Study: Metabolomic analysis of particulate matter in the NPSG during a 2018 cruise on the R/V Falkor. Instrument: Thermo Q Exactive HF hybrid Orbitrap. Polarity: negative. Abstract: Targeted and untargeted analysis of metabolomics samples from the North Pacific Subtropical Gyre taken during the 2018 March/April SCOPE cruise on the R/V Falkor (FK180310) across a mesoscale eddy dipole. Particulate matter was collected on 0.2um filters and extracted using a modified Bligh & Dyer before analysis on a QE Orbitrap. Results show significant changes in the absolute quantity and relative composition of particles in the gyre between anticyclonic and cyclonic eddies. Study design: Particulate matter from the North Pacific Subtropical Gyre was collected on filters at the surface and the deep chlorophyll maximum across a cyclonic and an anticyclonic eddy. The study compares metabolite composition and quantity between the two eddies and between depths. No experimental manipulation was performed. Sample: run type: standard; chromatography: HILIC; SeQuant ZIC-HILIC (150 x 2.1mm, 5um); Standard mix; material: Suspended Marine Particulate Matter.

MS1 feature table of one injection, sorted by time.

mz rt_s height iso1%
60.975 398 1.6e5 -
119.024 398 1.6e5 -
132.983 400 6.2e5 -
267.074 400 5.3e5 -
162.041 400 1.8e5 -
60.947 401 2.5e5 -
233.191 401 1.4e5 -
227.201 401 1.3e5 -
120.056 402 7.9e5 -
82.029 402 7.0e5 -
131.035 402 6.9e5 -
65.013 402 6.7e5 -
105.045 402 6.7e5 -
134.035 402 6.3e5 -
157.051 402 6.3e5 -
163.062 402 4.8e5 -
159.066 402 4.7e5 -
107.024 402 4.7e5 -
122.035 402 4.7e5 -
124.051 402 4.4e5 -
186.078 402 3.4e5 -
146.071 402 3.4e5 -
110.035 402 3.2e5 -
138.066 402 3.2e5 -
93.008 402 2.7e5 -
108.019 402 2.6e5 -
114.019 402 2.3e5 -
121.040 402 2.1e5 -
213.088 402 1.6e5 -
135.030 402 1.6e5 -
191.093 402 1.4e5 -
225.089 402 1.3e5 -
146.035 402 1.2e5 -
245.140 403 1.2e5 -
125.035 403 2.7e5 -
96.008 403 1.3e5 -
60.870 404 6.4e5 -
151.039 404 1.2e5 -
141.001 404 1.0e5 -
148.051 405 5.3e5 -
60.957 405 2.6e5 -
217.072 405 1.2e5 -
60.974 406 1.8e5 -
158.008 406 1.0e5 -
61.998 407 2.0e5 -
157.015 407 1.4e5 -
60.979 407 1.3e5 -
129.055 408 3.6e5 -
160.051 408 1.4e5 -
183.067 408 1.2e5 -
61.017 409 3.1e5 -
130.040 410 5.5e5 -
121.051 410 5.2e5 -
198.078 410 2.7e5 -
90.009 410 2.6e5 -
149.046 410 2.5e5 -
161.046 410 1.7e5 -
133.040 410 1.7e5 -
60.974 410 1.7e5 -
202.073 410 1.4e5 -
184.062 410 1.4e5 -
375.203 410 1.3e5 -
119.060 410 1.3e5 -
116.024 410 1.3e5 -
133.059 410 1.2e5 -
257.103 411 1.2e5 -
96.976 411 1.0e5 -
233.191 412 1.1e5 -
137.035 414 1.3e5 -
134.071 414 1.3e5 -
94.004 414 1.1e5 -
84.008 414 1.1e5 -
61.036 415 2.5e5 -
60.947 415 2.1e5 -
117.055 415 1.2e5 -
100.039 415 1.1e5 -
148.043 416 5.0e5 -
114.935 417 7.4e5 -
166.054 417 6.4e5 -
60.967 417 4.5e5 -
168.015 417 2.2e5 -
136.039 417 2.2e5 -
61.017 418 6.3e5 -
227.287 418 2.1e5 -
206.034 418 1.3e5 -
129.038 421 3.3e5 -
60.974 423 1.9e5 -
79.956 423 1.2e5 -
203.082 423 1.1e5 -
65.013 424 6.9e5 -
126.997 424 5.8e5 -
68.013 424 5.4e5 -
82.029 424 4.7e5 -
111.055 424 3.1e5 -
138.066 424 2.6e5 -
103.039 424 1.6e5 -
108.056 424 1.2e5 -
72.992 424 1.2e5 -
120.056 425 6.6e5 -
92.024 425 6.1e5 -
82.040 425 5.9e5 -
105.045 425 5.6e5 -
131.035 425 5.2e5 -
136.051 425 4.7e5 -
157.051 425 3.9e5 -
133.051 425 3.6e5 -
147.067 425 3.1e5 -
95.024 425 3.0e5 -
173.045 425 3.0e5 -
134.035 425 3.0e5 -
124.051 425 3.0e5 -
93.008 425 1.9e5 -
61.009 425 1.6e5 -
139.016 425 1.2e5 -
257.103 425 1.3e5 -
191.093 425 1.0e5 -
60.947 426 2.0e5 -
227.129 426 1.0e5 -
61.027 427 2.9e5 -
242.078 427 2.2e5 -
157.086 428 1.1e5 -
61.027 429 1.6e5 -
229.108 429 1.3e5 -
199.097 430 1.2e5 -
562.874 433 1.5e5 -
157.015 434 1.1e5 -
149.046 435 1.6e5 -
293.176 436 1.6e5 -
213.073 436 1.5e5 -
148.007 437 4.6e5 -
172.976 437 2.1e5 -
108.019 437 2.0e5 -
61.005 437 1.5e5 -
134.071 437 1.5e5 -
60.978 437 1.2e5 -
96.008 437 1.1e5 -
66.009 437 3.1e5 -
61.009 437 1.9e5 -
125.035 437 1.3e5 -
235.082 437 1.1e5 -
60.974 438 1.8e5 -
60.967 439 3.7e5 -
336.328 439 1.8e5 -
137.035 439 1.6e5 -
103.039 440 1.1e5 -
150.041 441 6.6e5 -
61.017 441 4.3e5 -
153.039 442 2.8e5 -
61.036 442 1.9e5 -
328.906 442 1.2e5 -
194.905 442 1.1e5 -
227.201 442 1.1e5 -
148.051 443 5.2e5 -
134.035 443 3.7e5 -
186.078 443 3.6e5 -
93.008 443 1.6e5 -
97.040 443 1.6e5 -
89.023 443 1.4e5 -
256.947 443 1.2e5 -
155.001 443 1.2e5 -
108.056 443 1.1e5 -
161.046 443 1.0e5 -
227.289 446 2.0e5 -
165.019 446 2.0e5 -
160.097 446 1.6e5 -
264.109 446 1.3e5 -
347.172 446 1.3e5 -
113.060 447 1.1e5 -
92.024 448 5.3e5 -
130.040 448 4.5e5 -
175.061 448 2.9e5 -
95.024 448 2.7e5 -
189.077 448 2.4e5 -
149.046 448 2.4e5 -
241.108 448 1.6e5 -
65.013 449 6.1e5 -
136.051 449 5.1e5 -
123.055 449 4.8e5 -
82.040 449 4.8e5 -
134.035 449 4.6e5 -
148.051 449 4.6e5 -
121.051 449 4.6e5 -
118.040 449 4.0e5 -
150.066 449 3.9e5 -
157.051 449 3.9e5 -
107.024 449 3.3e5 -
110.035 449 3.3e5 -
98.024 449 2.4e5 -
138.066 449 2.3e5 -
144.056 449 2.1e5 -
198.078 449 2.1e5 -
96.056 449 2.0e5 -
116.024 449 1.6e5 -
172.062 449 1.6e5 -
134.071 449 1.3e5 -
61.011 450 1.4e5 -
114.935 451 6.5e5 -
60.869 451 6.0e5 -
134.960 451 1.2e5 -
102.055 452 2.9e5 -
157.086 453 1.1e5 -
129.055 454 3.3e5 -
271.119 454 1.1e5 -
117.019 454 1.0e5 -
68.013 455 7.5e5 -
66.009 455 4.5e5 -
125.035 455 2.6e5 -
114.019 455 2.3e5 -
74.024 455 2.1e5 -
108.019 455 1.7e5 -
166.054 457 6.3e5 -
60.974 457 1.5e5 -
226.054 457 1.3e5 -
83.049 457 1.2e5 -
146.024 458 1.2e5 -
158.007 458 1.1e5 -
61.006 460 1.3e5 -
257.103 460 1.2e5 -
253.093 462 1.1e5 -
336.328 462 1.1e5 -
233.103 463 3.2e5 -
161.046 463 1.9e5 -
146.035 463 1.5e5 -
200.094 463 1.1e5 -
141.001 463 1.1e5 -
61.003 464 3.1e5 -
562.875 464 1.6e5 -
107.933 464 1.3e5 -
60.870 465 3.9e5 -
60.967 466 4.5e5 -
160.051 466 1.4e5 -
121.040 467 1.9e5 -
108.056 467 1.5e5 -
135.055 467 1.1e5 -
75.008 468 1.9e5 -
89.023 468 1.4e5 -
145.051 469 6.8e5 -
120.056 469 4.9e5 -
171.067 469 3.8e5 -
61.036 469 2.2e5 -
187.062 469 1.8e5 -
137.035 469 1.8e5 -
60.974 469 1.7e5 -
144.056 469 1.7e5 -
149.046 469 1.3e5 -
190.073 469 1.2e5 -
183.067 469 1.2e5 -
133.040 469 1.1e5 -
89.013 469 1.1e5 -
151.025 470 2.0e5 -
124.121 470 1.1e5 -
116.071 471 7.6e5 -
562.875 472 1.1e5 -
103.998 472 1.0e5 -
227.288 473 2.1e5 -
275.114 473 1.1e5 -
84.008 474 1.4e5 -
90.009 475 9.9e4 -
60.870 475 6.3e5 -
192.972 475 2.1e5 -
206.952 475 1.6e5 -
291.145 478 1.2e5 -
263.114 481 2.2e5 -
60.975 481 1.5e5 -
114.055 483 2.1e5 -
282.085 484 4.0e5 -
60.974 484 1.6e5 -
178.843 485 2.5e5 -
97.040 485 1.6e5 -
167.851 486 3.9e5 -
60.967 487 6.8e5 -
61.017 487 6.6e5 -
299.685 487 4.6e5 -
82.040 487 4.3e5 -
61.027 487 2.1e5 -
227.284 487 1.9e5 -
149.046 487 1.1e5 -
169.849 488 6.1e5 -
61.027 488 2.8e5 -
160.842 488 1.6e5 -
137.035 488 1.4e5 -
114.055 489 5.3e5 -
180.841 489 2.3e5 -
296.688 489 2.1e5 -
113.060 489 1.1e5 -
184.822 490 8.1e5 -
180.826 490 7.6e5 -
60.947 490 2.2e5 -
298.686 490 1.9e5 -
134.071 490 1.5e5 -
96.911 490 1.1e5 -
96.976 490 1.0e5 -
84.008 491 1.2e5 -
120.056 493 6.0e5 -
118.040 493 4.8e5 -
107.043 493 4.1e5 -
107.024 493 3.6e5 -
307.678 493 3.1e5 -
198.078 493 2.3e5 -
125.035 493 2.0e5 -
184.062 493 1.7e5 -
97.065 493 1.6e5 -
146.035 493 1.6e5 -
146.024 493 1.5e5 -
202.073 493 1.5e5 -
96.008 493 1.1e5 -
133.984 494 4.8e5 -
155.999 494 3.3e5 -
135.055 494 1.2e5 -
300.685 494 6.6e5 -
172.976 494 1.4e5 -
155.071 494 1.0e5 -
160.051 495 2.0e5 -
65.013 497 8.1e5 -
68.013 497 8.0e5 -
82.029 497 7.8e5 -
92.024 497 7.6e5 -
148.051 497 6.9e5 -
82.040 497 6.8e5 -
65.997 497 6.8e5 -
134.035 497 6.2e5 -
122.035 497 5.9e5 -
81.045 497 5.7e5 -
136.051 497 5.7e5 -
131.035 497 5.1e5 -
150.066 497 5.1e5 -
130.040 497 4.9e5 -
110.035 497 4.4e5 -
124.051 497 4.4e5 -
111.055 497 4.3e5 -
133.051 497 4.2e5 -
123.055 497 4.0e5 -
147.067 497 3.6e5 -
95.024 497 3.5e5 -
99.019 497 3.3e5 -
186.078 497 3.2e5 -
173.082 497 3.1e5 -
114.019 497 2.9e5 -
121.040 497 2.7e5 -
90.009 497 2.5e5 -
93.008 497 2.4e5 -
144.056 497 2.4e5 -
201.077 497 1.9e5 -
108.056 497 1.9e5 -
161.046 497 1.6e5 -
89.023 498 1.7e5 -
133.984 499 5.3e5 -
162.066 499 3.0e5 -
61.009 500 1.9e5 -
61.017 501 5.5e5 -
157.051 501 4.3e5 -
61.027 501 2.9e5 -
303.887 502 1.5e5 -
134.960 502 1.2e5 -
134.981 503 4.9e5 -
310.675 503 2.2e5 -
214.080 503 1.5e5 -
301.889 503 1.5e5 -
60.967 503 5.5e5 -
256.947 503 1.3e5 -
60.973 504 1.3e5 -
190.974 506 4.8e5 -
171.847 506 2.0e5 -
191.975 506 1.9e5 -
172.976 506 1.5e5 -
119.034 506 1.1e5 -
61.005 508 1.5e5 -
103.998 508 1.2e5 -
61.027 509 2.7e5 -
227.286 509 2.0e5 -
245.103 510 1.3e5 -
390.822 511 5.7e5 -
220.767 511 4.8e5 -
133.984 511 4.4e5 -
140.965 511 3.5e5 -
394.818 511 3.1e5 -
128.034 511 3.0e5 -
273.098 511 1.4e5 -
249.098 511 1.2e5 -
155.001 512 3.2e5 -
118.040 512 3.2e5 -
60.957 512 2.8e5 -
215.074 512 1.7e5 -
60.974 512 1.7e5 -
121.051 513 4.1e5 -
133.051 513 3.5e5 -
148.961 513 3.2e5 -
61.027 513 2.6e5 -
61.009 513 1.9e5 -
216.089 513 1.7e5 -
190.073 513 1.3e5 -
141.066 513 1.2e5 -
65.013 513 8.1e5 -
134.035 513 5.7e5 -
148.051 513 5.5e5 -
82.040 513 5.2e5 -
157.051 513 4.3e5 -
171.067 513 4.0e5 -
66.009 513 3.8e5 -
186.078 513 3.4e5 -
